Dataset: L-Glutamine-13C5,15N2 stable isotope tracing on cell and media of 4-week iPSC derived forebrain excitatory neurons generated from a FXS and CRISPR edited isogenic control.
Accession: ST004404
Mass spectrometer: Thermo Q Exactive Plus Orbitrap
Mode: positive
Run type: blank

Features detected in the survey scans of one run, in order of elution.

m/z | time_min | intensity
111.067 | 0.71 | 2.5e4
158.118 | 0.73 | 2.4e5
106.066 | 0.73 | 4.0e4
150.076 | 0.73 | 4.0e4
126.074 | 0.73 | 3.8e4
137.059 | 0.73 | 3.4e4
178.109 | 0.73 | 3.4e4
201.123 | 0.73 | 3.1e4
142.061 | 0.73 | 3.0e4
134.118 | 0.73 | 3.0e4
169.108 | 0.73 | 2.8e4
101.035 | 0.75 | 3.4e4
116.082 | 0.75 | 3.1e4
258.243 | 0.75 | 3.0e4
229.236 | 0.75 | 3.0e4
112.095 | 0.75 | 2.9e4
270.315 | 0.78 | 4.2e4
163.108 | 0.78 | 4.2e4
231.134 | 0.78 | 3.4e4
83.050 | 0.80 | 3.5e4
214.253 | 0.80 | 2.9e4
212.128 | 0.83 | 3.6e4
170.129 | 0.83 | 3.3e4
176.082 | 0.83 | 3.1e4
291.243 | 0.83 | 2.6e4
105.045 | 0.85 | 1.1e5
337.296 | 0.85 | 5.3e4
165.077 | 0.85 | 4.1e4
214.216 | 0.85 | 3.5e4
664.456 | 0.85 | 3.3e4
123.117 | 0.85 | 3.1e4
285.124 | 0.85 | 2.9e4
127.062 | 0.85 | 2.8e4
196.133 | 0.85 | 2.4e4
129.102 | 0.88 | 5.5e5
133.101 | 0.88 | 3.6e4
254.175 | 0.88 | 3.6e4
175.144 | 0.88 | 3.6e4
196.108 | 0.88 | 3.4e4
332.279 | 0.88 | 3.0e4
225.196 | 0.88 | 3.0e4
233.078 | 0.90 | 3.8e4
175.087 | 0.90 | 3.3e4
108.045 | 0.90 | 3.3e4
162.103 | 0.90 | 3.2e4
186.149 | 0.90 | 3.1e4
115.076 | 0.90 | 2.9e4
336.310 | 0.90 | 2.5e4
131.061 | 0.92 | 1.0e5
108.064 | 0.92 | 5.3e4
164.071 | 0.92 | 3.6e4
229.118 | 0.92 | 3.5e4
204.088 | 0.92 | 3.4e4
207.113 | 0.92 | 2.9e4
151.123 | 0.92 | 2.6e4
200.165 | 0.95 | 2.9e4
200.201 | 0.95 | 2.6e4
199.144 | 0.95 | 2.6e4
146.060 | 0.97 | 4.2e4
129.074 | 0.97 | 3.7e4
164.107 | 0.97 | 3.5e4
105.074 | 0.97 | 3.1e4
209.190 | 0.97 | 3.0e4
274.910 | 0.97 | 2.7e4
192.102 | 1.02 | 3.9e4
172.112 | 1.02 | 3.2e4
119.061 | 1.02 | 3.1e4
182.081 | 1.05 | 3.2e4
207.124 | 1.05 | 3.2e4
226.122 | 1.05 | 3.0e4
149.096 | 1.05 | 2.3e4
221.074 | 1.07 | 4.1e4
162.113 | 1.07 | 3.9e4
258.243 | 1.07 | 3.9e4
238.180 | 1.07 | 3.9e4
111.044 | 1.07 | 3.5e4
239.212 | 1.07 | 3.4e4
89.060 | 1.07 | 2.3e4
237.196 | 1.09 | 8.8e5
115.087 | 1.09 | 7.2e5
223.169 | 1.09 | 4.8e4
245.150 | 1.09 | 3.2e4
180.077 | 1.09 | 2.6e4
171.138 | 1.12 | 3.3e4
208.133 | 1.12 | 3.2e4
81.070 | 1.14 | 3.2e4
332.279 | 1.17 | 3.3e4
197.092 | 1.17 | 3.2e4
171.076 | 1.17 | 3.2e4
231.134 | 1.17 | 2.9e4
206.154 | 1.19 | 4.1e4
177.033 | 1.19 | 3.8e4
181.134 | 1.19 | 3.2e4
196.097 | 1.19 | 3.2e4
103.132 | 1.19 | 3.1e4
127.087 | 1.22 | 6.6e5
105.045 | 1.22 | 1.1e5
146.118 | 1.22 | 7.1e4
94.046 | 1.22 | 4.0e4
212.106 | 1.22 | 3.0e4
272.258 | 1.22 | 2.5e4
114.075 | 1.24 | 2.9e4
250.093 | 1.24 | 2.9e4
201.123 | 1.24 | 2.7e4
214.099 | 1.26 | 3.9e4
223.075 | 1.26 | 3.7e4
259.190 | 1.26 | 3.5e4
156.113 | 1.26 | 2.8e4
186.185 | 1.26 | 2.7e4
199.217 | 1.29 | 1.8e5
182.190 | 1.29 | 9.5e4
232.118 | 1.29 | 4.4e4
78.956 | 1.29 | 4.3e4
167.107 | 1.29 | 3.4e4
322.910 | 1.29 | 3.3e4
200.165 | 1.29 | 3.2e4
265.155 | 1.29 | 2.8e4
186.088 | 1.29 | 2.3e4
126.075 | 1.31 | 2.9e4
74.072 | 1.34 | 5.2e4
177.102 | 1.34 | 3.5e4
340.315 | 1.34 | 3.3e4
169.072 | 1.36 | 3.5e4
154.072 | 1.36 | 3.1e4
252.025 | 1.36 | 3.0e4
193.097 | 1.36 | 3.0e4
96.056 | 1.39 | 4.0e4
99.067 | 1.39 | 3.5e4
211.144 | 1.39 | 3.1e4
223.169 | 1.39 | 2.9e4
162.091 | 1.39 | 2.9e4
438.379 | 1.39 | 2.8e4
237.164 | 1.39 | 2.6e4
311.269 | 1.41 | 3.7e4
664.456 | 1.41 | 3.4e4
134.118 | 1.41 | 3.3e4
135.067 | 1.41 | 2.8e4
256.263 | 1.41 | 2.4e4
105.045 | 1.44 | 1.2e5
182.081 | 1.44 | 3.4e4
108.045 | 1.44 | 3.0e4
98.985 | 1.44 | 2.3e4
115.087 | 1.46 | 8.7e5
149.096 | 1.46 | 3.8e4
214.253 | 1.46 | 3.4e4
204.088 | 1.46 | 3.2e4
161.082 | 1.46 | 3.1e4
242.284 | 1.46 | 2.4e4
116.144 | 1.48 | 8.5e5
339.312 | 1.48 | 1.5e5
150.078 | 1.48 | 4.9e4
203.121 | 1.48 | 3.4e4
220.119 | 1.48 | 2.9e4
141.139 | 1.48 | 2.6e4
306.072 | 1.51 | 3.4e4
170.129 | 1.51 | 3.4e4
125.038 | 1.51 | 3.3e4
115.076 | 1.51 | 2.9e4
160.116 | 1.51 | 2.8e4
231.134 | 1.51 | 2.6e4
175.108 | 1.53 | 5.2e4
160.902 | 1.53 | 4.1e4
232.170 | 1.53 | 3.7e4
169.072 | 1.53 | 3.3e4
290.269 | 1.53 | 3.3e4
114.075 | 1.53 | 3.2e4
131.126 | 1.53 | 3.2e4
196.108 | 1.53 | 2.8e4
172.112 | 1.56 | 3.6e4
163.108 | 1.56 | 3.6e4
173.165 | 1.56 | 2.8e4
150.074 | 1.56 | 2.5e4
172.181 | 1.56 | 2.4e4
209.190 | 1.58 | 2.7e4
261.110 | 1.61 | 3.4e4
772.272 | 1.61 | 3.4e4
280.162 | 1.63 | 3.9e4
94.046 | 1.63 | 3.6e4
225.196 | 1.63 | 3.6e4
253.191 | 1.63 | 2.7e4
97.992 | 1.65 | 3.7e4
822.753 | 1.65 | 2.5e4
176.092 | 1.68 | 3.7e4
237.164 | 1.68 | 3.6e4
274.910 | 1.68 | 3.2e4
208.170 | 1.70 | 3.7e4
142.061 | 1.70 | 3.2e4
212.085 | 1.70 | 3.0e4
229.118 | 1.70 | 3.0e4
96.064 | 1.73 | 4.0e4
186.149 | 1.73 | 2.8e4
326.280 | 1.75 | 4.6e4
124.112 | 1.75 | 3.7e4
151.112 | 1.75 | 3.6e4
123.081 | 1.75 | 3.4e4
162.113 | 1.75 | 3.0e4
551.632 | 1.75 | 3.0e4
214.253 | 1.75 | 2.9e4
165.139 | 1.75 | 2.8e4
150.074 | 1.75 | 2.6e4
196.133 | 1.75 | 2.3e4
203.184 | 1.75 | 2.3e4
227.139 | 1.78 | 3.8e4
135.067 | 1.78 | 3.6e4
155.093 | 1.78 | 3.3e4
98.080 | 1.78 | 3.0e4
112.095 | 1.78 | 2.6e4
165.113 | 1.80 | 3.7e4
126.074 | 1.80 | 2.9e4
280.163 | 1.80 | 2.5e4
211.181 | 1.82 | 2.0e5
185.201 | 1.82 | 1.2e5
296.052 | 1.82 | 5.2e4
256.059 | 1.82 | 4.4e4
265.155 | 1.82 | 3.3e4
210.149 | 1.82 | 3.0e4
160.116 | 1.82 | 2.7e4
94.046 | 1.85 | 4.6e4
119.061 | 1.85 | 3.1e4
250.892 | 1.85 | 3.0e4
81.070 | 1.85 | 2.8e4
131.082 | 1.87 | 9.2e4
119.090 | 1.87 | 4.8e4
179.082 | 1.87 | 3.6e4
105.034 | 1.90 | 3.8e4
212.085 | 1.90 | 3.4e4
135.081 | 1.90 | 3.3e4
103.131 | 1.90 | 3.2e4
231.134 | 1.90 | 2.8e4
702.213 | 1.92 | 8.1e5
776.232 | 1.92 | 6.9e5
850.251 | 1.92 | 5.0e5
924.269 | 1.92 | 3.2e5
686.180 | 1.92 | 7.8e4
998.288 | 1.92 | 6.8e4
612.161 | 1.92 | 6.2e4
114.074 | 1.92 | 5.0e4
78.023 | 1.92 | 3.3e4
554.176 | 1.95 | 7.1e5
371.101 | 1.95 | 7.1e5
297.082 | 1.95 | 2.6e5
355.069 | 1.95 | 1.4e5
248.059 | 1.95 | 8.6e4
322.078 | 1.95 | 8.6e4
149.045 | 1.95 | 6.1e4
224.063 | 1.95 | 5.0e4
223.063 | 1.97 | 3.9e5
463.130 | 1.97 | 3.2e5
445.120 | 1.97 | 2.9e5
466.175 | 1.97 | 2.0e5
480.157 | 1.97 | 1.8e5
132.121 | 1.97 | 1.5e5
190.071 | 1.97 | 1.5e5
449.149 | 1.97 | 9.4e4
474.233 | 1.97 | 7.7e4
519.139 | 1.97 | 6.6e4
74.098 | 1.97 | 4.6e4
236.073 | 1.97 | 4.3e4
214.099 | 1.99 | 3.3e4
536.165 | 2.02 | 4.0e5
416.228 | 2.02 | 3.7e5
610.184 | 2.02 | 3.0e5
415.211 | 2.02 | 7.4e4
113.060 | 2.04 | 4.2e5
106.073 | 2.04 | 2.7e5
460.269 | 2.04 | 2.2e5
421.317 | 2.04 | 1.9e5
684.203 | 2.04 | 1.8e5
449.348 | 2.04 | 1.7e5
318.191 | 2.04 | 1.6e5
507.184 | 2.04 | 1.3e5
96.794 | 2.04 | 6.8e4
258.170 | 2.04 | 6.7e4
413.176 | 2.07 | 6.0e5
430.203 | 2.07 | 5.7e5
508.180 | 2.07 | 5.4e5
118.065 | 2.07 | 5.1e5
281.102 | 2.07 | 4.0e5
369.169 | 2.07 | 3.8e5
425.136 | 2.07 | 3.3e5
445.233 | 2.07 | 3.2e5
474.249 | 2.07 | 2.5e5
409.162 | 2.07 | 2.1e5
412.180 | 2.07 | 1.7e5
429.206 | 2.07 | 1.5e5
536.211 | 2.07 | 1.4e5
129.055 | 2.07 | 1.4e5
162.091 | 2.07 | 1.4e5
486.284 | 2.07 | 1.3e5
83.050 | 2.07 | 8.5e4
491.153 | 2.07 | 7.0e4
87.045 | 2.07 | 6.0e4
263.091 | 2.07 | 5.9e4
192.138 | 2.07 | 5.8e4
120.102 | 2.07 | 5.2e4
103.055 | 2.07 | 5.1e4
135.081 | 2.07 | 4.7e4
106.065 | 2.07 | 3.7e4
458.234 | 2.09 | 2.0e5
147.065 | 2.09 | 1.8e5
411.095 | 2.09 | 1.7e5
446.217 | 2.09 | 1.6e5
119.049 | 2.09 | 1.5e5
418.185 | 2.09 | 1.0e5
132.081 | 2.09 | 9.3e4
236.164 | 2.09 | 9.0e4
244.154 | 2.09 | 8.0e4
111.044 | 2.09 | 7.7e4
107.086 | 2.09 | 7.4e4
316.212 | 2.11 | 3.9e5
405.088 | 2.11 | 1.9e5
91.782 | 2.11 | 1.5e5
195.138 | 2.11 | 1.3e5
181.122 | 2.11 | 9.8e4
147.055 | 2.11 | 8.6e4
209.154 | 2.11 | 8.2e4
220.043 | 2.11 | 7.8e4
159.157 | 2.11 | 7.3e4
180.138 | 2.11 | 5.9e4
284.207 | 2.14 | 3.9e5
255.159 | 2.14 | 3.3e5
228.196 | 2.14 | 2.0e5
272.185 | 2.14 | 1.8e5
211.133 | 2.14 | 1.6e5
401.159 | 2.14 | 1.6e5
111.081 | 2.14 | 1.4e5
470.143 | 2.14 | 1.4e5
300.217 | 2.14 | 1.4e5
274.165 | 2.14 | 1.3e5
309.227 | 2.14 | 1.3e5
123.117 | 2.14 | 1.1e5
239.128 | 2.14 | 1.1e5
153.091 | 2.14 | 8.4e4
225.148 | 2.14 | 7.3e4
151.112 | 2.14 | 7.3e4
109.065 | 2.14 | 7.1e4
288.180 | 2.14 | 7.0e4
290.196 | 2.14 | 7.0e4
260.149 | 2.14 | 6.7e4
99.081 | 2.14 | 6.2e4
403.175 | 2.16 | 4.6e5
448.233 | 2.16 | 4.2e5
420.202 | 2.16 | 3.7e5
223.154 | 2.16 | 2.6e5
425.157 | 2.16 | 1.0e5
167.107 | 2.16 | 1.0e5
193.122 | 2.16 | 9.2e4
163.112 | 2.16 | 8.8e4
125.096 | 2.16 | 8.5e4
328.296 | 2.16 | 8.4e4
474.327 | 2.16 | 8.2e4
262.165 | 2.16 | 7.6e4
444.316 | 2.16 | 7.4e4
165.091 | 2.16 | 6.5e4
441.130 | 2.16 | 6.1e4
149.096 | 2.16 | 5.4e4
379.070 | 2.19 | 4.2e5
99.044 | 2.19 | 9.7e4
192.102 | 2.19 | 9.1e4
257.057 | 2.19 | 7.5e4
346.222 | 2.19 | 6.8e4
209.117 | 2.19 | 5.7e4
398.114 | 2.21 | 9.2e5
307.111 | 2.21 | 8.9e5
438.169 | 2.21 | 4.1e5
91.054 | 2.21 | 3.9e5
142.032 | 2.21 | 3.6e5
161.042 | 2.21 | 3.0e5
713.168 | 2.21 | 2.8e5
505.211 | 2.21 | 2.1e5
430.301 | 2.21 | 1.9e5
91.052 | 2.21 | 1.7e5
198.053 | 2.21 | 1.5e5
115.076 | 2.21 | 1.2e5
336.201 | 2.21 | 1.1e5
83.776 | 2.21 | 1.0e5
758.221 | 2.21 | 8.9e4
200.165 | 2.21 | 7.8e4
141.091 | 2.21 | 7.2e4
290.159 | 2.21 | 7.0e4
179.107 | 2.21 | 6.6e4
125.060 | 2.21 | 5.0e4
189.069 | 2.23 | 4.7e5
123.081 | 2.23 | 4.2e5
109.102 | 2.23 | 2.5e5
386.275 | 2.23 | 2.3e5
416.285 | 2.23 | 2.2e5
422.174 | 2.23 | 1.7e5
279.093 | 2.23 | 1.5e5
434.211 | 2.23 | 1.5e5
105.045 | 2.23 | 1.5e5
169.086 | 2.23 | 1.2e5
161.039 | 2.23 | 1.2e5
87.027 | 2.23 | 1.1e5
217.064 | 2.23 | 1.1e5
460.311 | 2.23 | 1.0e5
177.068 | 2.23 | 1.0e5
227.128 | 2.23 | 9.7e4
121.101 | 2.23 | 9.3e4
395.043 | 2.23 | 8.8e4
